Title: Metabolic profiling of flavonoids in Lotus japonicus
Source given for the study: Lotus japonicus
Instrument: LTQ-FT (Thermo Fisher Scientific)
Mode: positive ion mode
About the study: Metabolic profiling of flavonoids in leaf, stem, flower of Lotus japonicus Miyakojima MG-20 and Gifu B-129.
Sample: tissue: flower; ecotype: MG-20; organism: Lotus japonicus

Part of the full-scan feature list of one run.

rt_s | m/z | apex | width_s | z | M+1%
1652 | 611.1607 | 8.8e4 | 19 | 1 | 35
1652 | 1141.6101 | 4.2e4 | 3 | - | -
1652 | 577.1546 | 1.9e4 | 16 | - | -
1653 | 376.0380 | 6.4e4 | 31 | - | -
1655 | 266.2325 | 2.9e4 | 5 | - | -
1656 | 814.9690 | 1.6e4 | 2 | - | -
1656 | 1367.3721 | 2.1e4 | 18 | - | -
1657 | 609.2721 | 9.5e4 | 3 | - | -
1657 | 406.2058 | 4.8e4 | 3 | - | -
1657 | 617.1469 | 2.7e4 | 7 | - | -
1657 | 817.1783 | 1.7e4 | 8 | - | -
1657 | 249.2059 | 3.5e4 | 11 | - | -
1658 | 397.5977 | 2.3e4 | 13 | 2 | 38
1659 | 919.2712 | 5.3e4 | 7 | 1 | 36
1659 | 793.1900 | 4.0e4 | 9 | - | -
1659 | 800.6745 | 3.5e4 | 8 | - | -
1659 | 812.9908 | 3.1e4 | 21 | 1 | 34
1659 | 381.1326 | 2.4e4 | 11 | - | -
1659 | 266.2324 | 2.2e4 | 3 | - | -
1660 | 609.2670 | 7.5e4 | 3 | - | -
1660 | 540.6110 | 3.0e4 | 3 | - | -
1660 | 257.7369 | 7.7e4 | 8 | - | -
1660 | 257.7402 | 7.6e4 | 11 | 3 | 32
1660 | 257.7384 | 6.9e4 | 10 | 3 | 35
1660 | 387.1051 | 5.3e4 | 12 | 2 | 33
1660 | 1381.4857 | 1.9e4 | 12 | 1 | 82
1660 | 772.7122 | 1.6e4 | 9 | 1 | 40
1661 | 935.2657 | 1.7e4 | 7 | 1 | 54
1661 | 818.1822 | 1.6e4 | 3 | - | -
1662 | 811.1691 | 9.4e4 | 22 | 1 | 35
1662 | 814.9874 | 6.6e4 | 28 | 1 | 42
1662 | 800.1726 | 3.9e4 | 7 | 1 | 43
1662 | 379.0383 | 2.2e4 | 7 | - | -
1663 | 792.1861 | 1.1e5 | 10 | 2 | 86
1663 | 1178.2898 | 3.4e4 | 8 | 2 | 118
1663 | 797.2009 | 2.7e4 | 6 | - | -
1663 | 397.5982 | 2.4e4 | 8 | 2 | 32
1663 | 551.8529 | 1.9e4 | 2 | - | -
1664 | 249.2059 | 3.3e4 | 7 | 1 | 26
1664 | 1197.0214 | 2.1e4 | 7 | - | -
1665 | 784.1982 | 1.9e4 | 9 | 2 | 84
1666 | 282.0961 | 3.5e4 | 3 | - | -
1668 | 279.1540 | 5.3e4 | 2 | - | -
1668 | 540.9462 | 2.9e4 | 2 | - | -
1668 | 287.1608 | 2.2e4 | 2 | - | -
1668 | 266.2323 | 2.8e4 | 4 | - | -
1670 | 551.3520 | 4.2e4 | 6 | - | -
1671 | 377.0399 | 3.9e4 | 3 | - | -
1671 | 579.1494 | 3.3e4 | 11 | - | -
1671 | 286.1258 | 2.6e4 | 6 | - | -
1673 | 261.1162 | 3.4e4 | 4 | - | -
1673 | 549.2628 | 2.3e4 | 11 | - | -
1674 | 377.0438 | 4.7e4 | 3 | - | -
1675 | 249.2058 | 3.2e4 | 6 | - | -
1675 | 617.1474 | 2.7e4 | 13 | - | -
1677 | 924.2374 | 5.1e4 | 9 | - | -
1677 | 266.2324 | 2.3e4 | 7 | - | -
1677 | 380.0338 | 7.4e4 | 3 | - | -
1677 | 279.1548 | 4.8e4 | 3 | - | -
1677 | 772.3162 | 2.6e4 | 5 | 1 | 22
1679 | 902.2552 | 4.8e4 | 8 | 1 | 39
1679 | 249.2058 | 3.3e4 | 7 | - | -
1679 | 260.1127 | 2.8e4 | 4 | - | -
1679 | 1101.6547 | 1.7e4 | 11 | - | -
1679 | 613.1668 | 8.3e4 | 4 | - | -
1679 | 925.2413 | 1.9e4 | 9 | - | -
1680 | 627.1554 | 3.1e4 | 8 | 1 | 28
1680 | 389.2168 | 1.9e4 | 8 | - | -
1680 | 611.2862 | 3.6e4 | 3 | - | -
1682 | 266.2324 | 2.3e4 | 6 | - | -
1682 | 271.1878 | 1.8e4 | 16 | - | -
1684 | 819.9867 | 2.0e4 | 3 | - | -
1685 | 249.2056 | 3.3e4 | 5 | 1 | 16
1686 | 616.1431 | 1.7e4 | 11 | - | -
1687 | 280.9188 | 2.1e4 | 4 | - | -
1689 | 406.1637 | 4.6e4 | 17 | - | -
1689 | 264.1440 | 3.8e4 | 8 | - | -
1691 | 260.1127 | 2.8e4 | 6 | - | -
1692 | 286.1263 | 5.3e4 | 3 | - | -
1692 | 379.0389 | 2.1e4 | 4 | - | -
1693 | 249.2059 | 3.3e4 | 7 | - | -
1693 | 271.1878 | 1.9e4 | 13 | - | -
1694 | 902.2555 | 1.1e5 | 8 | 1 | 42
1694 | 924.2367 | 8.3e4 | 8 | 1 | 42
1695 | 264.1440 | 7.2e4 | 11 | - | -
1695 | 376.0379 | 6.7e4 | 28 | - | -
1696 | 378.0349 | 5.5e4 | 10 | - | -
1696 | 406.2070 | 2.7e4 | 9 | - | -
1696 | 411.1622 | 2.4e4 | 9 | - | -
1696 | 811.9191 | 1.9e4 | 24 | - | -
1697 | 550.8486 | 1.8e4 | 187 | - | -
1698 | 249.2058 | 2.7e4 | 4 | - | -
1700 | 365.1549 | 6.1e4 | 3 | - | -
1700 | 617.1503 | 2.2e4 | 3 | - | -
1701 | 249.2059 | 3.4e4 | 7 | - | -
1701 | 383.1671 | 1.7e4 | 11 | - | -
1703 | 1140.6082 | 8.6e4 | 3 | - | -
1703 | 1103.6540 | 3.7e4 | 2 | - | -
1703 | 266.2324 | 2.6e4 | 15 | - | -
1704 | 378.0349 | 5.6e4 | 13 | - | -
